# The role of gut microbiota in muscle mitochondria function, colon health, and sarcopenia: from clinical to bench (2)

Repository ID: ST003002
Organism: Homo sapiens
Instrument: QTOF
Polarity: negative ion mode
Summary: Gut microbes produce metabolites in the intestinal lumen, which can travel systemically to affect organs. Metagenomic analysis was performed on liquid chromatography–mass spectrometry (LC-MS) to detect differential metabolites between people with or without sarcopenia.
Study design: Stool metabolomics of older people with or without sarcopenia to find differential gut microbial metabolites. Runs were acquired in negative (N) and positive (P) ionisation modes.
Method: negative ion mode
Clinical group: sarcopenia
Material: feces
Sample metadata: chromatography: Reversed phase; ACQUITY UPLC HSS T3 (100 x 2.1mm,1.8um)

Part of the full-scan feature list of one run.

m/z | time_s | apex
201.148 | 432 | 3.1e2
539.356 | 432 | 3.6e2
427.260 | 433 | 9.1e2
425.245 | 433 | 4.7e2
100.927 | 433 | 3.8e2
552.108 | 433 | 6.0e2
550.109 | 434 | 7.0e2
399.220 | 434 | 4.5e2
193.816 | 434 | 4.2e2
257.175 | 434 | 4.1e2
595.293 | 434 | 4.6e2
407.279 | 435 | 4.8e2
467.209 | 435 | 2.9e2
650.864 | 435 | 2.9e2
201.834 | 435 | 3.3e2
523.317 | 437 | 3.6e2
487.340 | 437 | 7.8e2
305.175 | 438 | 6.6e2
172.884 | 438 | 4.6e2
297.168 | 438 | 3.4e2
381.171 | 438 | 3.3e2
224.827 | 438 | 3.2e2
222.830 | 438 | 3.0e2
449.289 | 438 | 2.9e2
529.866 | 439 | 3.1e2
216.168 | 440 | 8.2e2
210.949 | 441 | 5.4e2
393.227 | 441 | 4.4e2
412.232 | 441 | 4.2e2
364.937 | 441 | 3.9e2
145.864 | 441 | 3.4e2
211.947 | 441 | 6.0e2
473.219 | 441 | 4.5e2
349.238 | 441 | 3.7e2
101.002 | 441 | 3.6e2
513.218 | 442 | 7.2e2
223.840 | 442 | 3.3e2
576.213 | 442 | 6.6e2
393.194 | 442 | 2.7e2
213.149 | 443 | 1.5e3
225.926 | 443 | 1.3e3
441.283 | 443 | 5.0e2
523.324 | 443 | 4.2e2
389.268 | 443 | 2.9e2
315.253 | 444 | 6.1e2
465.320 | 444 | 1.2e3
482.287 | 444 | 1.1e3
199.902 | 445 | 2.8e2
567.296 | 446 | 3.2e2
541.319 | 446 | 2.7e2
197.767 | 446 | 4.1e2
173.013 | 446 | 3.1e2
512.326 | 447 | 2.9e2
552.125 | 447 | 1.1e3
449.243 | 447 | 7.0e2
487.270 | 447 | 4.7e2
573.195 | 447 | 3.9e2
476.261 | 448 | 1.0e3
556.119 | 448 | 4.0e2
424.245 | 448 | 3.9e2
511.234 | 448 | 3.9e2
555.335 | 448 | 2.7e2
555.126 | 448 | 3.4e2
399.183 | 449 | 5.7e2
493.351 | 449 | 5.8e2
469.310 | 449 | 3.9e2
211.000 | 449 | 2.7e2
389.268 | 450 | 4.9e2
243.790 | 450 | 4.2e2
287.222 | 451 | 6.3e2
60.988 | 451 | 2.6e2
573.194 | 452 | 3.8e2
552.125 | 453 | 1.5e3
554.122 | 453 | 1.3e3
476.261 | 453 | 1.3e3
473.287 | 453 | 7.8e2
516.148 | 453 | 6.0e2
518.146 | 453 | 4.0e2
487.270 | 453 | 3.9e2
549.274 | 453 | 3.7e2
555.221 | 453 | 3.3e2
539.244 | 453 | 3.2e2
511.235 | 453 | 5.6e2
270.974 | 453 | 3.2e2
483.242 | 453 | 3.2e2
552.247 | 453 | 2.8e2
766.535 | 454 | 8.7e2
770.861 | 454 | 3.2e2
488.237 | 455 | 1.3e3
436.335 | 455 | 1.2e3
513.286 | 455 | 1.0e3
471.346 | 455 | 3.9e2
432.307 | 455 | 3.0e2
239.129 | 456 | 1.4e3
173.012 | 456 | 3.0e2
195.139 | 456 | 5.8e2
441.283 | 456 | 3.2e2
364.937 | 457 | 3.2e2
525.251 | 457 | 4.3e2
377.269 | 457 | 3.6e2
265.180 | 458 | 4.8e2
509.221 | 459 | 6.8e2
524.169 | 459 | 3.8e2
768.861 | 459 | 3.0e2
474.246 | 459 | 1.2e3
485.256 | 459 | 7.7e2
550.110 | 459 | 7.4e2
447.227 | 459 | 7.1e2
227.201 | 459 | 6.4e2
801.524 | 459 | 3.7e2
547.257 | 459 | 3.3e2
193.815 | 459 | 3.2e2
550.231 | 459 | 3.2e2
552.107 | 460 | 7.0e2
571.179 | 460 | 4.5e2
471.271 | 460 | 9.0e2
495.330 | 460 | 5.5e2
499.309 | 460 | 4.5e2
222.829 | 461 | 2.7e2
487.341 | 462 | 1.1e3
567.298 | 462 | 5.8e2
145.865 | 462 | 3.9e2
549.288 | 462 | 3.3e2
98.956 | 462 | 4.4e2
538.373 | 463 | 1.1e3
469.307 | 463 | 3.9e2
210.999 | 463 | 2.9e2
494.355 | 463 | 3.5e2
427.259 | 463 | 3.1e2
449.173 | 464 | 1.1e3
451.170 | 464 | 4.0e2
59.015 | 464 | 8.8e2
509.256 | 464 | 5.5e2
499.327 | 465 | 1.1e3
293.175 | 465 | 3.5e2
437.341 | 465 | 1.2e3
436.246 | 465 | 6.9e2
169.160 | 465 | 6.0e2
194.927 | 465 | 4.8e2
472.312 | 466 | 3.7e2
338.102 | 466 | 2.7e2
556.347 | 467 | 3.6e2
270.973 | 467 | 3.3e2
465.299 | 467 | 2.9e2
493.354 | 467 | 1.0e3
494.361 | 467 | 6.5e2
538.336 | 467 | 5.5e2
483.240 | 467 | 3.9e2
447.310 | 468 | 9.6e2
423.230 | 468 | 5.6e2
194.083 | 468 | 3.3e2
438.261 | 468 | 1.2e3
483.287 | 468 | 3.4e2
193.816 | 468 | 2.6e2
311.222 | 469 | 2.9e2
216.880 | 469 | 8.9e2
277.770 | 470 | 3.5e2
349.214 | 470 | 6.0e2
376.233 | 470 | 4.8e2
101.002 | 470 | 3.0e2
178.834 | 471 | 4.1e2
500.912 | 471 | 2.7e2
453.230 | 471 | 1.3e3
408.251 | 471 | 5.4e2
425.245 | 472 | 5.8e2
497.293 | 473 | 5.7e2
417.263 | 473 | 5.5e2
243.790 | 473 | 5.1e2
452.264 | 473 | 3.7e2
146.966 | 473 | 1.3e3
210.949 | 473 | 6.5e2
194.956 | 474 | 2.6e2
493.308 | 474 | 3.4e2
197.906 | 475 | 1.0e3
222.952 | 475 | 1.2e3
211.946 | 475 | 8.3e2
315.253 | 475 | 7.9e2
218.876 | 475 | 6.8e2
119.947 | 475 | 3.5e2
245.895 | 476 | 1.3e3
227.165 | 476 | 1.3e3
515.303 | 476 | 1.1e3
60.988 | 476 | 3.2e2
138.019 | 476 | 2.9e2
259.815 | 476 | 4.7e2
241.793 | 477 | 8.4e2
517.297 | 477 | 3.8e2
172.884 | 479 | 4.5e2
567.298 | 479 | 3.0e2
446.139 | 480 | 9.5e2
364.938 | 480 | 3.7e2
495.330 | 480 | 2.7e2
500.127 | 480 | 6.3e2
527.145 | 480 | 5.7e2
78.959 | 480 | 2.7e2
427.261 | 481 | 1.4e3
770.861 | 481 | 3.9e2
509.337 | 481 | 3.7e2
533.382 | 481 | 8.6e2
463.305 | 481 | 4.8e2
536.229 | 482 | 3.8e2
538.186 | 482 | 1.3e3
241.217 | 482 | 9.3e2
523.238 | 482 | 9.2e2
877.529 | 483 | 7.1e2
173.013 | 483 | 4.0e2
465.301 | 483 | 3.2e2
193.816 | 483 | 2.9e2
249.149 | 483 | 7.4e2
520.262 | 483 | 3.2e2
145.864 | 484 | 3.7e2
277.770 | 484 | 3.3e2
497.293 | 484 | 4.8e2
101.002 | 484 | 4.1e2
500.912 | 484 | 3.7e2
537.325 | 484 | 3.6e2
270.974 | 484 | 3.1e2
201.025 | 485 | 6.3e2
376.220 | 485 | 1.1e3
259.816 | 485 | 3.6e2
255.196 | 485 | 3.1e2
555.334 | 485 | 3.1e2
197.962 | 486 | 3.5e2
160.935 | 486 | 2.9e2
211.000 | 486 | 2.8e2
201.905 | 486 | 2.7e2
199.902 | 486 | 2.7e2
471.323 | 486 | 6.7e2
420.201 | 486 | 3.7e2
495.367 | 487 | 9.9e2
407.326 | 487 | 6.5e2
499.308 | 487 | 1.3e3
194.928 | 487 | 4.5e2
650.866 | 488 | 3.7e2
241.217 | 489 | 1.5e3
523.238 | 489 | 1.4e3
536.229 | 489 | 4.9e2
520.263 | 489 | 4.2e2
496.219 | 490 | 5.1e2
199.170 | 490 | 3.8e2
117.020 | 490 | 3.2e2
284.931 | 490 | 2.7e2
955.968 | 491 | 4.9e2
178.834 | 491 | 3.9e2
529.211 | 491 | 9.1e2
592.207 | 491 | 6.2e2
176.837 | 491 | 3.1e2
257.211 | 492 | 4.0e2
259.815 | 492 | 3.3e2
141.017 | 493 | 8.5e2
270.974 | 493 | 3.7e2
541.161 | 493 | 1.4e3
119.947 | 493 | 2.9e2
592.156 | 493 | 2.6e2
199.902 | 494 | 3.4e2
514.142 | 494 | 4.3e2
60.988 | 494 | 2.7e2
183.175 | 494 | 4.4e2
285.206 | 495 | 6.1e2
473.287 | 496 | 6.9e2
555.222 | 496 | 3.9e2
449.242 | 496 | 1.3e3
516.148 | 496 | 5.5e2
511.233 | 496 | 4.3e2
884.517 | 496 | 4.0e2
556.121 | 496 | 3.8e2
512.283 | 496 | 2.6e2
552.125 | 497 | 1.3e3
576.188 | 497 | 8.0e2
531.202 | 497 | 5.9e2
389.196 | 497 | 5.8e2
451.240 | 497 | 5.3e2
518.146 | 497 | 3.3e2
172.883 | 497 | 4.6e2
575.190 | 497 | 3.1e2
573.194 | 498 | 6.4e2
313.237 | 498 | 3.3e2
422.267 | 499 | 6.7e2
505.276 | 499 | 3.1e2
183.175 | 500 | 4.3e2
612.892 | 500 | 2.8e2
137.892 | 500 | 8.7e2
438.259 | 500 | 5.8e2
535.264 | 500 | 5.1e2
474.311 | 501 | 1.1e3
534.303 | 501 | 1.0e3
895.659 | 501 | 9.0e2
534.266 | 501 | 8.1e2
171.139 | 501 | 6.8e2
498.325 | 501 | 5.9e2
576.253 | 501 | 4.7e2
435.330 | 501 | 8.9e2
597.177 | 501 | 5.9e2
494.294 | 502 | 5.8e2
495.297 | 502 | 3.9e2
518.338 | 502 | 4.7e2
768.861 | 503 | 3.4e2
495.367 | 503 | 1.3e3
496.292 | 503 | 3.0e2
482.293 | 504 | 1.2e3
557.439 | 504 | 1.0e3
471.323 | 504 | 6.4e2
241.181 | 504 | 1.3e3
60.988 | 505 | 3.1e2
197.962 | 505 | 3.7e2
216.880 | 506 | 7.2e2
243.790 | 506 | 4.5e2
219.845 | 506 | 6.2e2
192.958 | 506 | 4.4e2
198.906 | 506 | 3.1e2
383.327 | 507 | 7.8e2
378.247 | 507 | 4.5e2
446.321 | 507 | 3.1e2
117.020 | 507 | 3.0e2
225.926 | 507 | 1.0e3
114.949 | 507 | 3.5e2
259.815 | 507 | 2.4e2
555.333 | 508 | 4.0e2
159.939 | 508 | 3.0e2
433.330 | 508 | 3.1e2
576.213 | 509 | 1.6e3
513.218 | 509 | 9.2e2
422.266 | 509 | 6.2e2
485.302 | 509 | 5.2e2
512.321 | 509 | 4.8e2
201.906 | 509 | 3.2e2
453.280 | 509 | 3.1e2
449.326 | 509 | 1.4e3
513.324 | 509 | 5.9e2
221.843 | 509 | 3.9e2
102.924 | 509 | 2.9e2
170.887 | 510 | 4.7e2
495.366 | 511 | 4.9e2
119.947 | 511 | 3.4e2
500.912 | 511 | 2.8e2
255.821 | 511 | 5.2e2
195.933 | 511 | 5.0e2
172.884 | 511 | 4.0e2
257.819 | 512 | 5.5e2
218.876 | 512 | 4.9e2
211.946 | 512 | 4.3e2
271.226 | 513 | 3.8e2
513.217 | 514 | 4.2e2
576.213 | 514 | 4.8e2
394.181 | 514 | 4.2e2
284.931 | 514 | 2.9e2
567.297 | 515 | 3.3e2
201.905 | 515 | 3.1e2
143.868 | 515 | 2.8e2
216.854 | 515 | 3.1e2
555.332 | 515 | 2.4e2
59.015 | 516 | 5.6e2
507.331 | 517 | 8.6e2
460.282 | 517 | 4.8e2
154.944 | 517 | 2.8e2
415.280 | 517 | 8.6e2
479.246 | 517 | 5.1e2
495.367 | 517 | 4.2e2
533.383 | 518 | 4.1e2
516.306 | 518 | 3.4e2
435.249 | 518 | 5.7e2
499.311 | 518 | 4.0e2
114.949 | 518 | 3.3e2
102.923 | 518 | 3.1e2
514.336 | 519 | 1.3e3
487.317 | 519 | 6.4e2
511.361 | 519 | 4.8e2
386.154 | 520 | 7.9e2
562.148 | 520 | 4.3e2
511.151 | 520 | 9.9e2
360.103 | 520 | 5.3e2
556.345 | 520 | 4.2e2
430.144 | 520 | 3.7e2
159.939 | 520 | 3.4e2
255.232 | 521 | 1.6e3
537.254 | 521 | 1.3e3
927.542 | 521 | 5.6e2
534.278 | 521 | 5.4e2
550.244 | 521 | 4.9e2
515.273 | 521 | 4.7e2
510.235 | 521 | 4.1e2
592.194 | 522 | 3.1e2
78.959 | 522 | 3.0e2
379.247 | 522 | 4.4e2
597.147 | 523 | 9.4e2
533.199 | 523 | 7.1e2
497.293 | 523 | 2.9e2
611.215 | 524 | 6.9e2
455.246 | 524 | 5.7e2
197.190 | 525 | 4.1e2
367.157 | 526 | 9.9e2
243.790 | 526 | 3.0e2
409.342 | 526 | 6.6e2
213.186 | 526 | 3.6e2
481.261 | 527 | 6.6e2
513.325 | 527 | 6.4e2
313.238 | 527 | 4.7e2
146.966 | 527 | 1.2e3
195.932 | 527 | 3.6e2
102.924 | 527 | 2.7e2
